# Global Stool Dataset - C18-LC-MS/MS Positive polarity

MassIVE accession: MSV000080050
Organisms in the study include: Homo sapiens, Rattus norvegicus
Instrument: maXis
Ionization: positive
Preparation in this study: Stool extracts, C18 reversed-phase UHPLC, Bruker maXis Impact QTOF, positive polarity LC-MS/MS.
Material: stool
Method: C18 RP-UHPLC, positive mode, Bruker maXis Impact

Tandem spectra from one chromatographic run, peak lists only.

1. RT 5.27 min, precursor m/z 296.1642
m/z, Intensity
96.0814, 16
106.0660, 12
110.0613, 37
124.0762, 68
125.0836, 27
136.0762, 51
164.0714, 58
180.1021, 12
211.1245, 64
212.1307, 29
225.1390, 43
269.1295, 22
270.1372, 25
271.1441, 23
283.1457, 23
284.1504, 11
285.1613, 100
286.1649, 24

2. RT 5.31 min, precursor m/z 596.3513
m/z, Intensity
271.1481, 5
285.1643, 8
343.1727, 86
344.1809, 100
345.1832, 85
346.1843, 15
468.2574, 49
469.2631, 54
470.2672, 21
593.3449, 41
594.3483, 41

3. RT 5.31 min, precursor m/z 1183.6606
m/z, Intensity
343.1708, 7
344.1761, 5
468.2543, 4
591.3276, 66
592.3300, 26
593.3426, 100
594.3457, 29
595.3471, 6

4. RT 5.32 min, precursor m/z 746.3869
m/z, Intensity
180.1049, 100
181.1077, 12
303.1751, 39
304.1766, 9
305.1881, 5
317.1178, 10
442.2039, 6

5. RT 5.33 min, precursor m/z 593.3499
m/z, Intensity
271.1474, 7
285.1637, 8
325.1588, 5
343.1738, 100
343.7804, 6
344.1804, 100
344.7892, 6
345.1820, 78
346.1839, 10
466.2405, 15
467.2468, 14
468.2574, 80
469.2638, 71
470.2670, 18
591.3282, 30
593.3438, 69

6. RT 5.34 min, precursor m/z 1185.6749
m/z, Intensity
343.1702, 6
344.1761, 5
591.3265, 45
592.3292, 18
593.3423, 100
594.3452, 33
595.3476, 7

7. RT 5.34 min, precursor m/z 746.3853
m/z, Intensity
180.1044, 100
181.1071, 11
303.1740, 39
304.1774, 7
305.1884, 6
317.1168, 11
442.2023, 5

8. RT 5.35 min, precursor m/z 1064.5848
m/z, Intensity
343.1697, 8
344.1768, 7
468.2548, 6
469.2619, 8
591.3249, 25
592.3290, 12
593.3416, 100
594.3445, 40
595.3465, 11

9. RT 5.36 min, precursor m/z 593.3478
m/z, Intensity
271.1466, 5
285.1630, 7
343.1727, 100
343.7791, 5
344.1795, 99
344.7878, 5
345.1812, 73
346.1826, 8
466.2388, 14
467.2452, 12
468.2562, 76
469.2624, 66
470.2661, 17
591.3268, 31
593.3427, 66

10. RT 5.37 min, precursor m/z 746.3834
m/z, Intensity
180.1042, 100
181.1067, 11
303.1737, 54
304.1765, 15
317.1163, 10
442.2015, 5

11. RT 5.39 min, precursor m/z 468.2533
m/z, Intensity
110.0728, 5
124.0787, 5
156.0756, 8
166.0852, 10
168.0682, 6
168.1035, 5
180.1035, 100
181.1059, 10
183.1234, 5
199.1489, 4
299.1075, 4
303.1721, 17
343.1336, 8
344.1697, 5
345.1504, 5
346.1346, 7
347.1644, 17
401.1407, 4

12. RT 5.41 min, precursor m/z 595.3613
m/z, Intensity
126.0923, 6
166.0878, 14
180.1035, 7
285.1620, 4
303.1732, 4
343.1695, 50
344.1779, 82
345.1860, 81
346.1880, 34
347.1901, 4
468.2540, 17
469.2608, 17
470.2734, 100
471.2747, 74
472.2761, 11
593.3409, 30
595.3583, 76

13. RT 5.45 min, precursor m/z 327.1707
m/z, Intensity
117.0735, 11
120.0805, 14
144.0827, 12
147.0648, 22
148.0745, 11
149.0966, 10
160.1322, 9
162.0920, 17
166.0861, 16
180.1028, 35
188.0667, 12
202.0851, 100
203.0892, 23
204.1002, 17
218.0490, 13
294.2470, 10
312.2510, 10
327.1694, 83

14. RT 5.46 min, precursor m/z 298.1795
m/z, Intensity
124.0776, 28
126.0919, 40
134.0612, 22
148.0763, 20
166.0863, 82
178.0847, 35
180.1038, 29
211.1244, 36
212.1296, 30
213.1385, 24
214.1411, 21
225.1390, 38
226.1459, 25
227.1599, 21
270.1377, 24
272.1494, 35
285.1604, 100
286.1671, 28

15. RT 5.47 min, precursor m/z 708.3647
m/z, Intensity
129.1034, 7
136.0755, 21
157.1333, 18
180.1023, 100
181.1049, 22
185.1307, 12
215.1395, 24
229.1561, 7
233.0938, 18
301.1564, 13
303.1720, 24
304.1771, 14
305.1859, 10
333.1285, 9
400.2269, 10
401.2248, 7
404.2199, 10
470.2682, 6

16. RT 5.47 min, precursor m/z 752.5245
m/z, Intensity
143.1243, 4
180.1020, 46
181.1055, 23
182.1066, 5
303.1709, 9
304.1727, 8
305.1815, 4
306.1885, 4
327.1678, 4
430.3330, 100
431.3364, 25
432.3418, 6

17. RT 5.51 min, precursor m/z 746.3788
m/z, Intensity
180.1030, 100
181.1052, 11
303.1717, 43
304.1738, 9
317.1139, 7
444.2136, 9

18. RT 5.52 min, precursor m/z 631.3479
m/z, Intensity
202.0839, 12
327.1697, 100
328.1724, 19

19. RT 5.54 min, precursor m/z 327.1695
m/z, Intensity
108.0823, 7
121.0904, 6
136.9258, 6
147.0644, 12
157.1005, 6
180.1030, 17
182.1050, 10
196.0774, 9
202.0838, 100
203.0919, 13
204.0924, 9
211.1201, 6
219.0921, 9
236.0618, 7
271.0627, 6
299.0567, 26
308.1621, 11
327.1691, 79

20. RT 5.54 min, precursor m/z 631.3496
m/z, Intensity
202.0845, 11
327.1701, 100
328.1728, 18

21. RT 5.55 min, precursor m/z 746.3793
m/z, Intensity
180.1028, 100
181.1055, 13
303.1718, 60
304.1744, 12
317.1136, 15
442.1967, 7
444.2136, 5

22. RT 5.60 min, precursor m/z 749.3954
m/z, Intensity
180.1022, 100
181.1049, 13
303.1701, 27
304.1732, 9
305.1837, 7
444.2122, 10
445.2169, 4

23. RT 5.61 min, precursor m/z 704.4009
m/z, Intensity
180.1018, 100
181.1051, 13
303.1698, 14
305.1848, 6
400.2230, 23
401.2281, 8

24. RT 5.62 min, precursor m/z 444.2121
m/z, Intensity
128.0718, 21
138.0918, 9
140.1080, 10
161.1307, 10
166.0851, 26
180.1006, 31
194.0783, 9
255.2080, 13
281.0890, 9
299.1023, 29
317.1154, 27
322.0766, 9
333.1253, 9
410.2331, 9
426.2021, 9
428.3156, 80
429.3186, 17
430.3304, 100

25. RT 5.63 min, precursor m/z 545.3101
m/z, Intensity
120.0802, 5
166.0843, 6
180.1017, 26
271.1427, 32
272.1441, 8
296.1548, 6
297.1590, 47
298.1658, 29
303.1721, 5
406.2088, 20
407.2172, 4
419.2208, 14
420.2258, 26
421.2354, 100
422.2389, 36
423.2405, 5
543.2963, 6
545.3102, 29

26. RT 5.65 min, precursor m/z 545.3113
m/z, Intensity
124.0762, 7
166.0857, 8
180.1007, 57
271.1420, 43
272.1488, 10
297.1595, 56
298.1670, 28
299.1635, 10
344.1721, 9
406.2112, 18
407.2141, 9
418.2099, 9
419.2164, 14
420.2272, 29
421.2343, 100
422.2386, 41
543.2976, 7
545.3113, 46

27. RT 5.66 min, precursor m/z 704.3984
m/z, Intensity
120.0797, 5
136.0735, 6
180.1015, 100
181.1037, 18
240.1331, 4
249.1088, 5
249.1571, 5
275.1385, 5
303.1669, 16
304.1754, 5
305.1870, 8
317.1129, 5
400.2216, 31
401.1430, 4
401.2218, 5
414.2020, 7
425.1323, 20
426.1346, 5

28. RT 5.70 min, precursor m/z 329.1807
m/z, Intensity
122.0956, 9
172.0821, 10
180.0968, 9
181.1001, 10
182.1190, 9
187.0920, 11
192.1008, 13
193.0978, 8
204.0955, 8
209.1315, 17
219.1082, 7
222.0876, 8
223.1444, 7
229.0804, 7
234.0950, 7
249.0891, 12
249.1186, 9
329.1808, 100

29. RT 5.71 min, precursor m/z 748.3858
m/z, Intensity
180.1008, 100
181.1035, 12
289.1158, 8
303.1680, 20
304.1715, 5
305.1819, 7
317.1111, 7
444.2087, 8

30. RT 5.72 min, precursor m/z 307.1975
m/z, Intensity
122.0948, 74
123.0985, 5
126.0889, 4
136.1096, 4
164.1043, 13
182.1146, 100
183.1171, 8
247.1759, 11

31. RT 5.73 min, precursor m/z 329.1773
m/z, Intensity
119.0794, 8
130.1231, 10
134.0923, 10
144.0814, 10
148.0740, 8
171.1124, 8
172.1084, 8
183.1144, 12
199.0638, 9
199.1011, 10
205.0978, 8
209.0968, 11
211.1407, 9
223.1468, 8
249.0890, 12
258.0987, 10
299.1304, 8
329.1790, 100

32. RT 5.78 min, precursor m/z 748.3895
m/z, Intensity
180.1013, 100
181.1043, 14
303.1682, 7
305.1840, 8
444.2109, 14
445.2127, 5
468.2467, 5
593.3318, 6

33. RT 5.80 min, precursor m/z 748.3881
m/z, Intensity
180.1009, 100
181.1035, 13
303.1691, 10
305.1835, 6
444.2104, 15
468.2466, 9
593.3318, 9
594.3336, 4

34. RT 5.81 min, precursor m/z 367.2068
m/z, Intensity
131.0843, 16
140.0550, 18
157.1005, 14
163.1148, 14
166.0821, 17
168.0990, 16
180.1008, 71
211.1173, 15
221.0746, 15
230.1099, 16
235.0799, 14
238.1185, 16
256.0917, 15
263.0741, 19
299.1430, 16
307.1226, 19
333.2215, 15
367.2062, 100

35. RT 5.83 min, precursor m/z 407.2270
m/z, Intensity
120.0788, 10
124.0753, 27
148.0753, 11
154.0470, 8
157.0945, 10
159.1179, 9
162.0859, 10
166.0836, 45
170.0921, 11
180.1001, 100
181.1033, 14
186.1050, 7
239.1345, 8
265.1702, 8
288.1537, 8
326.1814, 12
400.2136, 7
401.2126, 7

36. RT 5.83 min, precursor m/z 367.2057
m/z, Intensity
107.0848, 16
124.0726, 17
140.0591, 16
148.0733, 16
161.0944, 16
165.0751, 16
165.0984, 16
166.0808, 25
167.0906, 16
168.1003, 16
177.1318, 15
180.0993, 100
197.1309, 21
207.1168, 16
223.1325, 19
307.1244, 41
365.1960, 18
367.2058, 73

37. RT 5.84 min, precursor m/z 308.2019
m/z, Intensity
108.0806, 8
109.0871, 9
110.0678, 5
110.0908, 5
119.0840, 4
122.0949, 77
123.0986, 5
126.0895, 6
136.1113, 6
139.0987, 4
164.1053, 16
180.1020, 7
182.1155, 100
183.1169, 8
247.1791, 13

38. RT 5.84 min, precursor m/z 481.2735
m/z, Intensity
124.0744, 68
166.0845, 100
167.0879, 8
180.1000, 65
181.1029, 9
259.1408, 10
282.1438, 8
283.1506, 16
291.1678, 9
303.1671, 13
326.1833, 25
327.1877, 12
344.6849, 15
354.2143, 10
374.2052, 8
386.2026, 14
398.2043, 23
399.2085, 9

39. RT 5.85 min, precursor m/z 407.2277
m/z, Intensity
124.0750, 45
133.1021, 16
135.0780, 13
145.0989, 15
159.1133, 18
162.0901, 14
166.0842, 100
175.1413, 14
180.1003, 90
215.1448, 16
227.1403, 14
243.1353, 15
307.2406, 17
326.1801, 29
353.2442, 23
371.2508, 21
375.0672, 18
398.2084, 21

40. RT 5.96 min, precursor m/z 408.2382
m/z, Intensity
124.0739, 49
126.0881, 19
138.0912, 15
147.1164, 15
148.1094, 16
166.0860, 100
167.0880, 35
180.1008, 89
263.0785, 35
281.1614, 23
291.0718, 13
321.0461, 17
326.1846, 35
327.1894, 17
362.1855, 15
375.0649, 19
393.0713, 22
400.2212, 15

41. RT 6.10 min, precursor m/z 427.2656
m/z, Intensity
121.0982, 3
124.0750, 4
166.0847, 5
178.0788, 3
180.1008, 9
301.1546, 4
337.1193, 3
337.2335, 3
372.0667, 3
385.1922, 4
389.0742, 4
392.2214, 14
393.2206, 5
407.0819, 4
410.2297, 10
411.2333, 3
425.2444, 3
427.2658, 100

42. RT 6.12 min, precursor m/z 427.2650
m/z, Intensity
120.0826, 4
124.0756, 3
166.0862, 6
180.1012, 16
243.0832, 3
258.1328, 3
278.2097, 3
303.1672, 4
335.2181, 4
337.2308, 3
361.0782, 3
392.2193, 14
393.2221, 4
407.0753, 3
408.2110, 3
410.2302, 6
411.2372, 3
427.2642, 100

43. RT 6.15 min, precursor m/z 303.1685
m/z, Intensity
106.0609, 7
107.0457, 8
120.0807, 14
121.0865, 9
124.0743, 7
126.0901, 9
138.0907, 20
161.0565, 10
161.0984, 7
161.1310, 11
172.0701, 7
175.1078, 6
180.1005, 100
181.1055, 7
199.0834, 7
230.1432, 7
243.1474, 7
258.0564, 6

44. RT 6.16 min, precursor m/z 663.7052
m/z, Intensity
120.0815, 31
129.1015, 100
130.1042, 32
155.1183, 34
168.1017, 31
180.1005, 89
214.1180, 45
228.1315, 70
228.1662, 38
229.1194, 31
240.0948, 34
240.1331, 34
303.1672, 32
311.1700, 56
329.1804, 31
375.2189, 56
393.2133, 36
499.2857, 47

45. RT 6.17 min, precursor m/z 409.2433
m/z, Intensity
108.0795, 20
124.0718, 25
135.0277, 22
155.0779, 21
158.0630, 21
166.0861, 47
168.1010, 69
169.0988, 19
180.0981, 100
199.0862, 18
215.1177, 27
257.1248, 22
326.1847, 25
327.1935, 23
347.0620, 24
375.0557, 21
393.0685, 38
400.2219, 22

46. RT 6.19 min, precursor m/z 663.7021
m/z, Intensity
124.0737, 26
129.1007, 67
166.0877, 66
168.1010, 43
180.1013, 100
208.0958, 27
293.1833, 30
299.1357, 25
301.1501, 35
303.1669, 37
311.1697, 34
343.1627, 69
344.1648, 29
368.1894, 58
411.2387, 27
435.1777, 30
462.1864, 26
537.1833, 34

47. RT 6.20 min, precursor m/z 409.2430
m/z, Intensity
124.0746, 38
158.0620, 27
162.0916, 29
166.0843, 40
168.1000, 45
180.0997, 100
199.0885, 47
275.1667, 21
283.1424, 21
326.1782, 32
328.1945, 32
330.1836, 23
348.1946, 31
366.2080, 20
375.0628, 21
387.2044, 21
393.0662, 36
400.2195, 24

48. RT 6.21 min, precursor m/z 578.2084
m/z, Intensity
124.0720, 12
166.0847, 25
168.0977, 17
179.1169, 12
180.1001, 67
301.1494, 15
344.1758, 12
417.1041, 12
435.1126, 57
436.1166, 22
452.1235, 14
453.1245, 100
454.1313, 29
454.1879, 16
455.1313, 20
455.1709, 12
541.2277, 12
559.2508, 13

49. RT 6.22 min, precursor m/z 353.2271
m/z, Intensity
91.0543, 21
105.0686, 32
114.0526, 23
119.0837, 27
130.0686, 19
131.0823, 39
145.1005, 38
161.1319, 22
180.1004, 45
187.1446, 21
199.1440, 22
215.1736, 19
227.1399, 19
227.1829, 26
251.0913, 22
287.1140, 45
343.1623, 20
353.2245, 100

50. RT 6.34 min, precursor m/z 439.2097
m/z, Intensity
119.0885, 38
125.0844, 31
138.0905, 40
140.0695, 44
143.0841, 41
147.0840, 31
166.0837, 90
170.1015, 30
173.1270, 31
180.1009, 100
181.1035, 37
183.1164, 36
199.1496, 39
229.1347, 46
275.1938, 35
283.2082, 31
299.1381, 45
300.1351, 43

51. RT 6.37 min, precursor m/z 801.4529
m/z, Intensity
148.1116, 11
165.1385, 8
166.0872, 11
180.1022, 47
181.1063, 7
209.1279, 19
291.1679, 10
303.1696, 100
304.1714, 18
374.2058, 29
375.2119, 7
387.2139, 45
388.2158, 10
499.2875, 12
500.2936, 5
511.2903, 81
512.2928, 33
676.3674, 7

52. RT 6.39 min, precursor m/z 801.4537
m/z, Intensity
148.1126, 14
165.1377, 7
166.0839, 9
180.1016, 59
181.1053, 5
209.1276, 27
291.1706, 11
303.1694, 100
304.1716, 26
374.2044, 24
387.2144, 37
388.2184, 12
499.2902, 17
500.2932, 10
511.2897, 78
512.2922, 33
676.3651, 9
677.3755, 5

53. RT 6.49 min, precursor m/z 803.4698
m/z, Intensity
148.1112, 36
165.1361, 9
180.1015, 89
181.1064, 8
209.1283, 29
291.1704, 9
303.1691, 100
304.1729, 16
305.1831, 20
374.2076, 23
387.2139, 38
388.2214, 14
499.2903, 18
500.2935, 7
511.2901, 63
512.2924, 21
513.3038, 51
514.3063, 14

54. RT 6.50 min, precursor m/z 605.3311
m/z, Intensity
166.0856, 14
180.1017, 13
243.1486, 14
301.1538, 14
302.1610, 7
303.1697, 100
304.1726, 19

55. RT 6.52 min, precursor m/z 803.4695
m/z, Intensity
148.1119, 21
180.1015, 84
181.1032, 8
192.1014, 7
209.1277, 27
291.1683, 12
303.1696, 100
304.1738, 16
305.1835, 18
374.2078, 22
387.2137, 29
388.2208, 19
499.2908, 13
501.3064, 10
511.2907, 48
512.2944, 17
513.3054, 46
514.3070, 19

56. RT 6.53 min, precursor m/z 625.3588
m/z, Intensity
150.0928, 6
166.0872, 7
180.1008, 24
192.1014, 30
208.0961, 44
209.1004, 8
210.1113, 54
211.1150, 10
303.1701, 17
325.1524, 12
333.1796, 40
334.1841, 6
335.1931, 11
393.9702, 7
477.9889, 10
540.0072, 14
622.0283, 100
623.0294, 44

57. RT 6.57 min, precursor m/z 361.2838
m/z, Intensity
135.0789, 26
147.0804, 38
151.0722, 39
164.0685, 32
171.1175, 27
185.0951, 27
189.0898, 24
227.1779, 25
229.1334, 25
245.1902, 33
271.1424, 35
273.1840, 31
299.1388, 29
301.1560, 25
324.2888, 100
325.2918, 25
341.3173, 44
344.2571, 52

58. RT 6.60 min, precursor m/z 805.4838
m/z, Intensity
148.1116, 26
149.1147, 5
165.1389, 5
166.0865, 8
180.1012, 100
181.1040, 13
209.1279, 33
210.1312, 6
293.1841, 6
303.1703, 20
305.1841, 46
306.1895, 8
388.2215, 22
389.2256, 7
501.3070, 13
513.3062, 86
514.3081, 27
515.3118, 7

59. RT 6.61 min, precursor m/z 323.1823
m/z, Intensity
111.0484, 17
121.0371, 15
134.1060, 15
139.1069, 20
149.0227, 100
161.1328, 29
171.0358, 15
180.1048, 31
181.0541, 16
191.0909, 15
196.0939, 22
200.0495, 15
203.0888, 17
217.0802, 20
222.1130, 25
253.3077, 17
262.1241, 17
301.1565, 17

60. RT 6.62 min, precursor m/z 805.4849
m/z, Intensity
148.1116, 24
162.1129, 6
165.1375, 9
180.1015, 100
181.1037, 8
209.1281, 19
293.1870, 8
303.1692, 11
305.1860, 31
306.1903, 6
388.2227, 17
389.2249, 4
501.3048, 12
502.3083, 7
513.3063, 58
514.3101, 24
515.3174, 5
